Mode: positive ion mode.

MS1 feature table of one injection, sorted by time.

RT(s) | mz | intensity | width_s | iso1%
406 | 595.381 | 6.3e3 | 5 | -
406 | 144.981 | 8.3e3 | 28 | -
407 | 546.400 | 2.4e4 | 5 | 29
407 | 551.355 | 8.3e3 | 5 | 31
407 | 255.942 | 6.2e3 | 5 | -
407 | 110.008 | 1.2e4 | 30 | -
407 | 128.018 | 6.6e3 | 30 | -
408 | 512.304 | 8.5e3 | 6 | 26
408 | 158.026 | 2.7e4 | 84 | -
408 | 536.371 | 1.9e4 | 5 | -
408 | 507.330 | 1.3e4 | 4 | -
408 | 185.115 | 5.5e3 | 28 | -
408 | 560.385 | 5.5e3 | 4 | -
408 | 239.966 | 5.1e3 | 30 | -
408 | 502.375 | 1.7e4 | 5 | 24
408 | 125.086 | 7.3e3 | 3 | -
409 | 644.374 | 1.5e4 | 5 | 32
409 | 533.387 | 9.6e3 | 19 | 35
409 | 458.348 | 7.3e3 | 5 | 31
409 | 400.271 | 6.5e3 | 16 | -
409 | 143.996 | 1.2e4 | 29 | -
409 | 463.302 | 1.2e4 | 5 | -
409 | 360.362 | 1.1e4 | 3 | 26
409 | 184.002 | 7.7e3 | 19 | -
409 | 705.590 | 5.2e3 | 8 | -
409 | 234.040 | 5.1e3 | 10 | -
410 | 430.387 | 3.4e4 | 3 | 23
410 | 419.275 | 9.6e3 | 5 | -
410 | 722.516 | 6.0e3 | 5 | 49
410 | 788.623 | 6.7e3 | 3 | -
410 | 428.584 | 8.0e3 | 3 | -
410 | 474.297 | 3.8e4 | 3 | 21
410 | 447.219 | 1.5e4 | 3 | 21
410 | 450.356 | 1.3e4 | 3 | 23
411 | 452.530 | 2.4e4 | 3 | -
411 | 245.635 | 2.8e4 | 4 | -
411 | 574.386 | 6.9e3 | 3 | 38
412 | 494.361 | 8.7e3 | 3 | 27
412 | 343.292 | 6.6e3 | 3 | -
412 | 260.641 | 3.8e4 | 4 | -
412 | 808.583 | 1.4e4 | 9 | -
412 | 313.273 | 8.8e3 | 8 | -
412 | 523.237 | 6.6e3 | 7 | -
412 | 507.269 | 5.9e3 | 6 | -
412 | 285.241 | 5.7e3 | 3 | -
413 | 520.273 | 2.0e4 | 4 | 24
413 | 477.228 | 1.5e4 | 4 | -
413 | 482.546 | 9.2e3 | 3 | -
413 | 480.310 | 5.2e3 | 5 | -
413 | 454.390 | 2.9e4 | 3 | 26
413 | 375.249 | 1.0e4 | 8 | 21
414 | 353.269 | 1.0e4 | 3 | -
414 | 562.325 | 6.4e3 | 4 | 35
414 | 608.321 | 1.1e4 | 4 | 43
414 | 490.330 | 2.2e4 | 5 | 22
414 | 524.602 | 1.6e4 | 3 | -
414 | 184.072 | 1.3e4 | 5 | -
414 | 608.329 | 1.1e4 | 3 | 43
414 | 491.331 | 6.1e3 | 4 | 25
414 | 323.641 | 5.2e3 | 4 | -
415 | 282.164 | 1.2e4 | 3 | -
415 | 312.361 | 8.3e3 | 3 | -
415 | 215.092 | 5.9e3 | 48 | -
415 | 450.287 | 5.4e3 | 8 | -
415 | 428.339 | 6.0e3 | 3 | -
415 | 472.360 | 5.5e3 | 19 | 37
415 | 412.778 | 6.4e3 | 25 | -
415 | 400.378 | 7.8e3 | 3 | 26
416 | 614.366 | 5.5e3 | 4 | 33
416 | 277.216 | 1.1e4 | 3 | -
416 | 217.104 | 7.3e3 | 13 | -
416 | 315.163 | 5.5e3 | 4 | -
416 | 759.570 | 6.5e3 | 35 | -
416 | 371.767 | 6.3e3 | 32 | -
417 | 478.328 | 2.0e4 | 5 | 24
417 | 371.265 | 1.5e4 | 16 | -
417 | 140.998 | 1.4e4 | 30 | -
417 | 225.911 | 1.0e4 | 28 | -
418 | 399.771 | 1.5e4 | 23 | 45
418 | 343.286 | 7.7e3 | 6 | -
418 | 471.248 | 5.9e3 | 5 | -
418 | 309.203 | 1.2e4 | 3 | -
418 | 431.256 | 6.8e3 | 6 | 24
418 | 413.277 | 5.9e3 | 3 | -
418 | 115.963 | 9.1e3 | 33 | -
418 | 627.534 | 5.6e3 | 30 | 40
419 | 125.085 | 7.9e3 | 7 | -
419 | 508.338 | 6.6e3 | 3 | -
419 | 333.671 | 5.4e3 | 3 | -
419 | 387.205 | 1.7e4 | 3 | -
419 | 191.616 | 6.6e3 | 3 | -
419 | 644.494 | 6.5e3 | 4 | 39
419 | 650.363 | 5.8e3 | 4 | -
420 | 171.103 | 8.7e3 | 3 | -
420 | 628.381 | 3.9e4 | 4 | 26
420 | 804.550 | 1.8e4 | 2 | 34
420 | 867.541 | 1.3e4 | 2 | 43
420 | 572.366 | 1.2e4 | 2 | -
420 | 828.550 | 1.2e4 | 3 | 46
420 | 778.536 | 1.0e4 | 3 | -
420 | 752.522 | 7.5e3 | 13 | -
420 | 441.189 | 6.5e3 | 4 | -
420 | 302.614 | 5.9e3 | 4 | -
420 | 893.560 | 5.7e3 | 2 | 44
420 | 802.524 | 5.4e3 | 3 | -
420 | 403.231 | 5.4e3 | 3 | -
420 | 411.764 | 1.9e4 | 2 | 44
420 | 828.544 | 1.2e4 | 3 | 46
420 | 399.218 | 8.5e3 | 3 | -
420 | 807.573 | 8.2e3 | 7 | -
420 | 588.257 | 7.6e3 | 4 | -
420 | 583.268 | 7.1e3 | 4 | -
420 | 302.619 | 6.5e3 | 3 | -
421 | 338.344 | 1.3e4 | 2 | -
421 | 399.211 | 6.0e3 | 3 | -
421 | 269.643 | 3.0e4 | 4 | -
421 | 566.274 | 2.2e4 | 3 | 30
421 | 550.387 | 1.7e4 | 3 | 33
421 | 261.650 | 1.4e4 | 4 | -
421 | 705.584 | 1.1e4 | 15 | 33
421 | 512.283 | 9.4e3 | 3 | 32
421 | 760.925 | 9.3e3 | 3 | 39
421 | 529.257 | 8.1e3 | 4 | 49
421 | 271.980 | 6.9e3 | 3 | -
421 | 538.244 | 3.3e4 | 4 | 29
421 | 504.533 | 3.2e4 | 3 | -
421 | 464.531 | 2.6e4 | 3 | -
421 | 483.949 | 2.3e4 | 3 | -
421 | 985.616 | 1.8e4 | 4 | 57
421 | 273.163 | 1.8e4 | 5 | -
421 | 756.550 | 1.5e4 | 7 | -
421 | 421.270 | 1.4e4 | 4 | 21
421 | 500.245 | 1.3e4 | 4 | -
421 | 493.810 | 1.2e4 | 4 | 82
421 | 520.770 | 1.1e4 | 4 | 20
421 | 762.591 | 9.9e3 | 14 | -
421 | 290.141 | 9.7e3 | 5 | -
421 | 761.436 | 7.8e3 | 3 | 47
421 | 252.653 | 7.5e3 | 4 | -
421 | 459.217 | 6.7e3 | 4 | -
421 | 443.256 | 5.9e3 | 4 | -
421 | 940.535 | 5.8e3 | 4 | -
421 | 958.538 | 5.7e3 | 3 | 50
421 | 270.625 | 5.7e3 | 3 | -
421 | 487.919 | 5.2e3 | 3 | -
422 | 518.253 | 1.6e4 | 4 | 24
422 | 424.773 | 5.4e3 | 4 | -
422 | 781.950 | 7.7e3 | 3 | 84
422 | 273.670 | 1.3e4 | 4 | -
422 | 468.442 | 1.1e4 | 3 | -
422 | 556.442 | 7.1e3 | 3 | 29
422 | 500.799 | 6.6e3 | 4 | -
422 | 514.333 | 2.5e4 | 3 | 67
422 | 531.306 | 1.4e4 | 3 | 65
422 | 541.293 | 1.0e4 | 4 | 52
422 | 533.305 | 7.6e3 | 2 | 31
423 | 531.312 | 1.6e4 | 3 | 57
423 | 530.378 | 1.4e4 | 4 | -
423 | 291.646 | 7.1e3 | 2 | 49
423 | 627.471 | 2.7e4 | 3 | -
423 | 526.178 | 2.6e4 | 2 | -
423 | 184.072 | 2.0e4 | 5 | -
423 | 294.186 | 1.3e4 | 3 | 47
423 | 283.175 | 7.1e3 | 4 | -
423 | 794.992 | 6.0e3 | 3 | 89
423 | 553.324 | 5.2e3 | 3 | 63
423 | 290.665 | 3.3e4 | 5 | -
423 | 552.330 | 1.3e4 | 3 | 53
423 | 535.356 | 1.2e4 | 3 | 100
423 | 805.025 | 1.2e4 | 3 | 99
423 | 528.913 | 1.1e4 | 2 | -
423 | 311.163 | 8.8e3 | 3 | 38
424 | 546.779 | 2.7e4 | 3 | -
424 | 646.279 | 2.0e4 | 5 | 46
424 | 592.348 | 1.0e4 | 5 | 41
424 | 554.333 | 9.0e3 | 3 | 69
424 | 808.035 | 7.3e3 | 3 | -
424 | 303.194 | 7.2e3 | 4 | 48
424 | 332.626 | 6.6e3 | 5 | -
424 | 630.304 | 5.3e3 | 5 | -
424 | 625.314 | 1.4e4 | 4 | -
424 | 323.638 | 1.3e4 | 3 | 37
424 | 512.415 | 1.1e4 | 4 | 23
424 | 626.306 | 8.4e3 | 5 | -
424 | 614.335 | 8.3e3 | 4 | 34
424 | 546.898 | 6.0e3 | 3 | -
424 | 315.650 | 6.0e3 | 5 | 43
424 | 631.328 | 2.7e4 | 5 | 24
424 | 600.402 | 8.6e3 | 4 | 34
424 | 291.168 | 8.5e3 | 4 | -
424 | 735.417 | 5.5e3 | 3 | 40
425 | 473.350 | 6.3e3 | 3 | -
425 | 752.522 | 5.3e3 | 4 | -
425 | 468.390 | 9.8e3 | 3 | 29
425 | 809.580 | 9.0e3 | 5 | -
426 | 429.317 | 9.7e3 | 3 | 26
426 | 407.337 | 5.4e3 | 4 | -
427 | 214.916 | 8.8e3 | 8 | -
427 | 385.289 | 8.8e3 | 4 | -
427 | 503.245 | 5.7e3 | 4 | -
